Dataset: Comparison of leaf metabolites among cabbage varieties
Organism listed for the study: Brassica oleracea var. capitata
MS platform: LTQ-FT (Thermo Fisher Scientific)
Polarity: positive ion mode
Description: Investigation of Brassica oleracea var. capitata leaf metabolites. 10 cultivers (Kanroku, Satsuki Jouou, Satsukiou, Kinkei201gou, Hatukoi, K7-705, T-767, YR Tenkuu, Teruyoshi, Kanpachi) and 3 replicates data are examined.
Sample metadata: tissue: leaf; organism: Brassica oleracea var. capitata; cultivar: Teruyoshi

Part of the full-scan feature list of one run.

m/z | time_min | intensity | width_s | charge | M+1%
1127.692 | 49.28 | 1.1e4 | 17 | - | -
1139.616 | 49.28 | 1.0e4 | 31 | - | -
1118.766 | 49.28 | 8.2e3 | 18 | - | -
1140.574 | 49.31 | 1.1e4 | 33 | - | -
382.029 | 49.34 | 3.4e4 | 57 | - | -
663.453 | 49.34 | 3.1e4 | 202 | - | -
309.997 | 49.34 | 2.8e4 | 16 | - | -
1124.540 | 49.34 | 1.3e4 | 28 | - | -
727.395 | 49.34 | 1.1e4 | 23 | - | -
704.210 | 49.37 | 8.1e3 | 16 | - | -
327.271 | 49.40 | 2.6e4 | 19 | - | -
1121.731 | 49.40 | 1.1e4 | 24 | - | -
379.046 | 49.40 | 9.4e3 | 21 | - | -
540.593 | 49.40 | 8.2e3 | 28 | - | -
308.000 | 49.43 | 3.9e4 | 40 | - | -
810.938 | 49.43 | 1.2e4 | 44 | - | -
1139.733 | 49.43 | 8.9e3 | 16 | - | -
309.997 | 49.46 | 2.7e4 | 7 | - | -
630.191 | 49.46 | 1.7e4 | 80 | - | -
1123.504 | 49.46 | 6.4e3 | 19 | - | -
382.029 | 49.48 | 2.9e4 | 9 | - | -
1139.571 | 49.48 | 1.6e4 | 190 | - | -
1011.505 | 49.48 | 1.2e4 | 9 | - | -
694.496 | 49.48 | 1.1e4 | 14 | - | -
1102.637 | 49.48 | 6.7e3 | 10 | - | -
235.152 | 49.48 | 3.9e3 | 17 | - | -
376.021 | 49.51 | 1.8e4 | 21 | - | -
378.018 | 49.51 | 1.4e4 | 26 | - | -
782.570 | 49.51 | 1.1e4 | 36 | - | -
1043.655 | 49.51 | 8.8e3 | 10 | - | -
1273.734 | 49.57 | 1.2e4 | 29 | - | -
818.914 | 49.57 | 1.2e4 | 39 | - | -
612.291 | 49.57 | 1.0e4 | 9 | - | -
376.051 | 49.57 | 7.6e3 | 7 | - | -
1133.743 | 49.60 | 1.3e4 | 12 | - | -
812.421 | 49.60 | 1.2e4 | 23 | - | -
727.348 | 49.60 | 1.2e4 | 32 | - | -
1107.675 | 49.60 | 1.1e4 | 44 | - | -
307.994 | 49.63 | 5.5e3 | 12 | - | -
493.099 | 49.66 | 6.8e3 | 9 | - | -
